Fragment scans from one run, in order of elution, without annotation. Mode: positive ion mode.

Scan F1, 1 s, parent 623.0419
289.9433 43
331.9547 66
351.9577 51
353.9541 43
393.9723 115
413.9767 101
415.9741 118
455.9874 183
457.9821 59
475.9944 176
477.9890 339
540.0057 999
541.0101 118
558.0157 296
559.0220 43

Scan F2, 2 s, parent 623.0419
289.9445 62
331.9548 87
351.9583 93
393.9727 191
413.9764 107
415.9740 126
455.9884 193
457.9821 52
475.9917 250
477.9903 360
540.0063 999
541.0082 163
558.0163 341

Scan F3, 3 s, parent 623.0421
287.9471 45
289.9429 52
331.9558 78
351.9619 60
353.9531 44
393.9723 186
413.9753 137
415.9727 151
455.9891 207
457.9837 57
475.9924 240
477.9889 339
540.0057 999
541.0074 97
558.0161 312

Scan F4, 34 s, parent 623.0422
289.9416 47
331.9531 78
351.9613 62
393.9700 152
413.9769 137
415.9720 128
455.9884 138
457.9842 52
475.9947 138
477.9888 338
540.0059 999
541.0096 108
558.0156 281

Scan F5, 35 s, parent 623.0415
331.9536 76
351.9580 66
393.9730 118
413.9776 74
415.9743 108
455.9878 155
457.9858 50
475.9924 134
477.9895 316
478.9913 46
540.0059 887
541.0064 107
558.0138 240
623.0323 999

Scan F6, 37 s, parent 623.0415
289.9430 55
331.9543 72
351.9599 72
393.9706 148
413.9774 88
415.9693 95
455.9872 155
457.9836 51
475.9952 197
477.9896 404
540.0052 999
541.0088 129
558.0147 276

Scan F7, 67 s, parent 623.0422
289.9415 54
331.9518 68
351.9606 65
393.9709 212
413.9783 109
415.9743 130
455.9890 156
457.9834 83
475.9945 178
477.9898 410
478.9881 47
540.0062 999
541.0080 137
558.0168 317

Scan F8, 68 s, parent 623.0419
289.9427 63
331.9514 77
351.9603 68
393.9703 170
413.9749 105
415.9737 130
455.9857 158
457.9842 44
475.9952 159
477.9910 369
478.9814 51
540.0060 999
541.0089 102
558.0180 269

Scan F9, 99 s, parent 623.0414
125.9903 61
331.9546 99
351.9600 58
393.9728 182
413.9784 116
415.9720 141
455.9872 145
457.9807 48
475.9933 196
477.9907 388
478.9844 56
540.0072 999
541.0094 126
558.0148 244
559.0219 63

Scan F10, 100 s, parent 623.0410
331.9541 76
393.9710 135
413.9785 77
415.9719 98
455.9872 170
475.9950 155
477.9902 232
540.0068 789
541.0118 64
558.0167 225
623.0322 999

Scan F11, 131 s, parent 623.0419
186.9641 43
289.9432 53
331.9532 87
351.9592 82
393.9709 139
395.9658 38
413.9784 99
415.9709 88
455.9882 156
457.9856 47
475.9918 234
477.9901 336
478.9866 39
540.0067 901
541.0080 116
558.0152 253
623.0328 999

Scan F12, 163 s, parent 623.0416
331.9518 58
333.9462 43
351.9601 49
353.9519 42
393.9731 149
413.9762 80
415.9732 124
455.9875 111
475.9958 147
477.9880 343
478.9854 51
540.0059 897
541.0099 67
558.0175 289
623.0323 999

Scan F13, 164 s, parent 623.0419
289.9410 65
331.9505 70
351.9600 81
393.9712 181
413.9751 78
415.9714 114
455.9888 208
457.9815 63
475.9935 275
477.9891 297
478.9884 57
540.0074 999
541.0072 143
558.0154 310

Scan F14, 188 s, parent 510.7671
86.0965 192
120.0804 85
129.1020 36
157.1323 62
175.1176 75
185.1307 54
190.0873 40
217.0981 46
235.1066 999
236.1111 72
243.1412 51
263.1017 487
264.1046 141
314.1821 48
371.2046 42
376.1857 182
445.2542 296
446.2603 77

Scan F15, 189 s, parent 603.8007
120.0814 519
175.1180 153
187.0718 181
233.1641 156
284.0905 420
302.0979 693
388.2279 192
403.1605 620
421.1771 415
431.1564 416
445.2521 798
446.2587 192
449.1683 341
534.2578 206
544.2276 154
574.2930 999
575.3020 323
603.7969 188

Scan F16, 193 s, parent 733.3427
187.0739 184
242.0796 208
302.0958 138
361.1358 141
389.1299 255
445.2519 238
561.1843 145
574.2977 374
575.3041 132
632.3063 197
632.7947 147
644.0084 910
645.3296 634
646.3405 215
708.2435 127
724.3282 135
724.8257 175
733.3327 999

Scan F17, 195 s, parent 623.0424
289.9428 47
331.9534 68
351.9607 68
393.9702 221
413.9754 94
415.9752 106
455.9874 156
475.9917 175
477.9892 321
540.0063 999
541.0081 117
558.0166 285

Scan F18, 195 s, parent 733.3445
115.0362 82
389.1339 52
561.1883 90
574.2935 86
587.3334 53
644.0084 999
645.3339 137
709.2640 55

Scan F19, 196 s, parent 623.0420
269.9379 53
331.9564 61
351.9567 49
393.9708 183
413.9776 164
415.9724 113
455.9880 166
457.9797 75
475.9925 200
477.9914 340
540.0054 999
541.0081 135
558.0173 360
559.0167 47

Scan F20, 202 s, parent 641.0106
365.0486 415
393.3432 735
526.8066 446
553.0709 377
602.0261 999
622.0363 478

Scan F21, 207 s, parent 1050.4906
418.1947 72
489.2265 131
534.2542 64
544.2409 63
562.2501 40
615.2793 77
633.2925 97
634.2940 33
734.3398 35
744.3246 35
762.3340 117
802.3343 33
819.3476 58
876.3935 49
877.3777 31
933.3884 36
1032.4728 39
1050.4753 999

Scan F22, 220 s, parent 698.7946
120.0810 569
121.0837 69
159.0744 72
177.0869 999
178.0887 60
217.0946 54
235.1073 163
236.1080 62
240.1334 57
324.1526 354
325.1587 83
337.1523 56
382.1735 100
497.1970 152
537.2180 56
602.2170 60
611.2415 148
654.2628 90

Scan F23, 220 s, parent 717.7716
120.0823 176
337.1506 216
469.6612 407
471.1615 174
550.2336 167
630.2171 158
650.2091 149
673.7352 218
674.2328 242
682.2372 999
682.7463 372
683.2351 347
695.7527 169
708.7601 563
709.2491 398
709.7455 225
710.7628 178
714.9072 169

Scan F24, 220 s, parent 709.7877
120.0809 898
121.0832 125
177.0865 999
178.0890 134
235.1079 114
324.1567 349
346.1353 172
382.1740 97
404.1543 94
497.2012 137
534.1967 90
576.2132 124
611.2469 106
656.2585 90
665.2502 167
665.7532 99
700.7714 118
701.2612 146

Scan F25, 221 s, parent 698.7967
120.0809 395
121.0839 73
177.0873 999
178.0877 61
179.0939 43
235.1070 187
240.1334 45
268.1293 67
324.1554 310
325.1584 58
382.1812 117
439.1942 52
497.1958 152
611.2424 127
612.2350 46
646.2525 66
654.2614 64
654.7574 83

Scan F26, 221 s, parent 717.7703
177.0900 350
230.0768 255
324.1578 366
469.6641 770
470.1603 267
527.1841 286
556.1884 274
622.0280 331
629.7169 293
630.2168 328
682.2433 999
682.7377 604
683.2574 270
708.7333 274
709.2380 910
709.7551 515
710.2507 255
710.7619 274

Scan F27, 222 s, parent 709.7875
120.0806 708
121.0841 88
177.0865 999
207.1126 121
235.1037 90
306.1483 83
324.1533 269
346.1403 114
474.6679 115
497.1927 95
550.2270 126
576.7046 93
621.7423 88
622.2269 87
644.0114 86
665.2570 84
692.2716 92
701.2625 103

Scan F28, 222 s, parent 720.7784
469.6614 33
527.1799 33
682.2498 53
709.2460 64
709.7493 44
717.7576 842
718.2584 999
718.7587 416
719.2587 215

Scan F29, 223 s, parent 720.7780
527.1753 107
584.7083 53
616.2214 50
682.7271 74
709.7573 59
710.2504 58
717.7574 601
718.2570 999
718.7585 566
719.2769 199
720.7725 273

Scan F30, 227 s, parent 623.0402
289.9465 44
290.9281 39
331.9539 48
351.9606 39
353.9556 43
393.9693 91
413.9755 85
415.9742 61
455.9895 145
475.9936 162
477.9884 287
540.0058 849
541.0092 84
558.0167 275
623.0321 999

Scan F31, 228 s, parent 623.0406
291.9392 38
331.9545 54
393.9677 154
413.9750 111
415.9724 108
455.9880 121
475.9964 179
477.9889 317
540.0067 746
541.0078 80
558.0154 211
623.0326 999

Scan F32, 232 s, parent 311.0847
65.0390 61
80.0488 62
92.0496 380
93.0551 33
108.0441 539
109.0464 38
124.0510 35
125.0570 41
127.0491 52
141.0533 93
154.0615 106
155.0652 53
156.0121 189
156.0761 999
157.0791 79
173.0584 123
230.0778 34
245.1033 51

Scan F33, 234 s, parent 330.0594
84.9616 214
92.0485 266
108.0452 556
127.0484 207
156.0127 414
156.0773 999
311.0806 782
312.0841 286
328.0811 191

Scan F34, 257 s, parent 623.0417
331.9524 92
351.9608 70
393.9708 155
413.9762 118
415.9689 78
455.9893 136
457.9828 65
475.9925 216
477.9896 297
540.0056 927
541.0054 66
558.0182 305
623.0325 999

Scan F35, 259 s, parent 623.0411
331.9532 66
393.9708 93
413.9723 93
415.9736 69
455.9879 146
475.9928 154
477.9899 282
478.9888 39
540.0062 753
541.0080 91
558.0141 258
602.0291 41
623.0320 999

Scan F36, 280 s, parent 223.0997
79.0549 83
91.0528 102
93.0347 55
95.0489 43
105.0682 58
107.0481 58
108.0567 85
121.0293 308
123.0451 78
135.0428 284
135.0810 91
136.0481 48
139.0387 614
152.0466 388
153.0536 322
163.0753 401
181.0848 999
182.0867 60

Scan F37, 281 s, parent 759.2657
223.0950 56
235.0644 190
236.0691 56
253.0738 325
271.0852 141
279.0525 145
297.0619 194
315.0750 171
431.1745 327
432.1799 80
475.1649 613
476.1663 223
501.1479 42
519.1551 999
520.1575 271
521.1638 77
537.1617 212
538.1662 98

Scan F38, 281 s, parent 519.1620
137.0944 63
163.0404 30
181.0854 270
209.0847 35
235.0643 999
236.0668 86
253.0745 884
254.0764 70
271.0841 638
272.0885 61
275.0755 31
279.0544 76
297.0702 71
431.1719 47
470.1292 33
513.1096 44
514.1121 41

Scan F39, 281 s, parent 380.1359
137.0949 90
163.0444 47
163.0811 43
181.0861 999
182.0866 61
197.1147 42
223.0981 179
235.0638 340
236.0669 164
253.0730 340
254.0738 68
269.0886 48
271.0861 334
272.0911 40
279.0562 64
281.0087 41
297.0645 78
315.0754 63

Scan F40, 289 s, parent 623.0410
289.9430 36
331.9524 58
351.9591 69
393.9683 125
413.9769 85
414.2999 40
415.9717 83
455.9877 137
475.9895 160
477.9891 235
478.9836 45
540.0066 817
541.0080 109
558.0181 248
559.0158 35
623.0318 999

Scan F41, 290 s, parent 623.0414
269.9386 56
289.9454 54
331.9514 53
351.9583 80
373.9614 46
393.9718 202
413.9741 98
415.9724 101
455.9883 156
457.9840 60
475.9908 191
477.9888 385
540.0065 999
541.0137 134
558.0156 310

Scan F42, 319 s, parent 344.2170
120.0810 164
228.9363 178
328.1819 999
329.1836 194

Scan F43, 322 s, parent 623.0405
331.9546 92
351.9581 65
353.9526 52
393.9711 152
395.9670 45
413.9779 97
415.9729 108
455.9872 140
457.9847 67
475.9925 142
477.9886 347
478.9787 50
540.0064 999
541.0081 75
558.0176 217
559.0193 51

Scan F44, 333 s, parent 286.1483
84.9592 56
115.0543 999
116.0583 52
129.0683 62
130.8871 98
135.0434 586
136.0457 66
139.0048 79
143.0490 662
159.0451 173
171.0452 307
172.0448 61
173.0581 102
198.9106 77
201.0545 592
202.0582 117
262.9347 65
286.1465 75

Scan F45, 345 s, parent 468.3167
86.0977 103
98.9840 39
125.0010 101
136.9214 43
184.0725 999
185.0780 49
227.0582 40

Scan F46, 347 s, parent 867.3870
437.1911 40
453.1696 999
454.1706 232
455.1664 120
456.1644 38
676.7123 40
754.9484 36

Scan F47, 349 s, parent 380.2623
81.0560 41
81.0703 64
82.0648 185
93.0717 34
96.0849 34
107.0859 45
121.1042 33
250.8762 33
262.2520 38
263.2555 34
264.2682 999
265.2732 252
266.2712 41

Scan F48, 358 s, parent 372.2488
58.9614 59
107.0857 48
229.9196 34
251.1477 38
303.1852 29
356.2119 287
357.2164 162
372.2436 999

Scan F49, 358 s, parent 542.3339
86.0967 63
104.1071 233
105.1107 43
124.9985 87
146.9802 44
166.0602 66
181.0263 42
184.0723 999
185.0764 35
258.1083 39
437.2115 38
481.2343 244
482.2420 50
483.2017 55
524.3083 82
525.3203 33

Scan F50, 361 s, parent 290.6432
79.0543 104
86.0964 147
104.1070 723
112.9908 309
118.9164 72
121.1012 68
125.0003 326
130.9999 167
136.9306 245
162.9460 297
180.9565 207
184.0729 999
192.9576 271
198.9662 186
210.9664 94
228.9738 75
240.0325 86
240.0997 113

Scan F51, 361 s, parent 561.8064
104.1066 334
172.1053 56
288.9320 34
332.2576 52
492.4706 48
505.2312 999
506.2485 131

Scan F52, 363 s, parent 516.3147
104.1059 427
146.9823 229
184.0698 133
214.9142 54
266.8741 68
308.8084 47
311.2592 152
312.2588 68
457.2317 999
458.2332 182

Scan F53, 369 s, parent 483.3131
104.1075 366
105.1103 95
184.0726 999
185.0780 136
186.0745 74
278.8942 62
299.2538 55
450.1241 62
464.3165 184
483.3073 597

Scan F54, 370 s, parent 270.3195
84.9610 131
100.1121 73
132.9279 67
135.0788 70
136.9311 186
148.0862 63
184.2047 244
186.2208 999
187.2234 287
188.2262 65

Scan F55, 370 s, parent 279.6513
71.0749 101
86.0963 422
104.1073 264
112.9911 479
124.9998 952
128.9891 133
131.0005 140
136.9312 244
154.9417 126
162.9485 221
166.0618 193
180.9594 146
181.0240 163
184.0735 999
192.9579 188
210.9682 100
240.0970 443
241.1062 115

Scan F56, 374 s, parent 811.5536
184.0728 999
811.5414 478

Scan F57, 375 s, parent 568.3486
104.1063 154
158.9607 98
167.9807 69
184.0722 999
185.0755 70
214.9935 79
310.8558 55
504.1891 73
509.2029 251
510.2180 56

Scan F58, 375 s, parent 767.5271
104.1058 999
542.3147 610
550.8276 448

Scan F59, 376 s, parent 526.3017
93.0681 260
104.1074 728
105.1111 256
119.0857 205
133.1019 172
184.0751 999
185.0749 549
186.0764 583
187.0847 178
198.0571 219
229.1463 268
297.1664 536
354.2798 317
385.2735 833
386.2772 270
481.2303 405
523.3485 199
526.3052 786

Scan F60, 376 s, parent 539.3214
104.1069 761
146.9807 40
184.0733 160
337.2736 77
483.2486 999
484.2530 167
502.3331 94
509.7805 49
510.2810 43
539.3136 165

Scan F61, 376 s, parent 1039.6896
104.1060 147
184.0730 59
502.3268 32
520.3400 999
521.3431 310
522.3424 31
542.3222 75
623.4410 40

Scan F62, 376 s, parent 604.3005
86.0959 71
104.1068 999
319.1965 131
337.2077 177
455.1846 66
455.6859 75
473.1977 128
474.1907 60
483.2513 144
484.2538 55
499.2072 69
502.2614 101
507.2400 58
542.3069 69
558.2853 295
600.8802 135
601.3743 61
604.2940 86

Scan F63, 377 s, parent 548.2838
86.0971 83
104.1065 340
105.1095 86
124.9994 79
184.0731 999
185.0764 258
186.0769 41
527.3318 54
545.3447 138
546.3472 46

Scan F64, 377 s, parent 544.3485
86.0964 74
104.1068 376
124.9989 51
184.0730 999
185.0760 65
483.2494 148
484.2510 35
526.3292 39

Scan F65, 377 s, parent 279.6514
86.0967 288
95.0856 63
104.1062 438
105.1081 62
112.9910 505
118.9206 116
124.9988 148
131.0015 151
136.9305 229
154.9418 122
162.9456 315
163.0158 102
180.9577 123
184.0734 999
192.9567 117
210.9673 157
240.0988 91
254.9961 67

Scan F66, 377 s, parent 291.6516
79.0542 55
86.0970 140
91.0564 60
104.1068 418
112.9908 261
124.9998 143
131.0024 115
136.9303 97
162.9453 251
166.0641 69
180.9561 120
184.0732 999
185.0768 68
192.9601 126
198.9664 114
210.9687 65
240.1007 81
249.1844 69

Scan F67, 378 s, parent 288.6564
86.0970 83
104.1067 598
105.0711 66
112.9900 350
124.9988 106
125.0982 78
135.9232 77
136.9318 206
148.0355 96
154.9413 79
162.9468 321
166.0630 144
180.9582 208
184.0738 999
192.9570 115
210.9630 121
240.0284 136
240.0976 126

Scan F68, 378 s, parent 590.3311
86.0956 50
104.1068 479
146.9807 139
246.0473 57
319.1965 35
385.2648 48
407.2588 50
531.2475 999
532.2551 233
533.2537 92

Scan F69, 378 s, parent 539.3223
86.0950 34
87.0979 32
104.1069 999
146.9790 32
184.0733 753
337.2731 35
483.2495 851
484.2545 70
526.3268 111

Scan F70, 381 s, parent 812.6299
104.1072 160
125.0019 41
184.0727 999
185.0776 132
518.3112 45
809.5118 37
812.6189 62

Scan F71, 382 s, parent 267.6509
84.9619 88
86.0972 500
104.1069 299
112.9895 201
118.9197 177
124.9997 724
136.9303 213
154.9431 85
162.9460 383
166.0616 139
180.9575 115
181.0248 116
184.0728 999
195.9473 83
196.9530 83
198.9660 92
222.0197 87
240.0995 347

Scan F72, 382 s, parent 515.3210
86.0960 67
104.1066 100
146.9814 574
184.0726 70
240.0986 84
313.2724 525
314.2785 82
359.1836 32
459.2484 999
460.2540 197
512.3225 55
512.8232 85
513.3276 37

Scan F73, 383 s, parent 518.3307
85.0998 55
86.0974 218
95.0869 63
104.1070 374
105.1105 61
125.0005 103
146.9812 999
147.9889 90
184.0728 810
185.0774 62
239.2330 61
257.2500 82
313.2741 888
314.2797 204
315.2865 55
459.2471 616
460.2467 59
461.2543 80

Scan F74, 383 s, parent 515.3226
86.0968 140
104.1079 68
146.9821 999
184.0748 115
239.2368 40
240.0984 35
313.2742 662
314.2795 71
459.2457 976
460.2515 236
485.7706 48
512.3237 470
512.8201 222
513.3240 96

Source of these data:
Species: Homo sapiens
Acquired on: maXis
This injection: material: blood serum; clinical group: inflammatory bowel disease
Title: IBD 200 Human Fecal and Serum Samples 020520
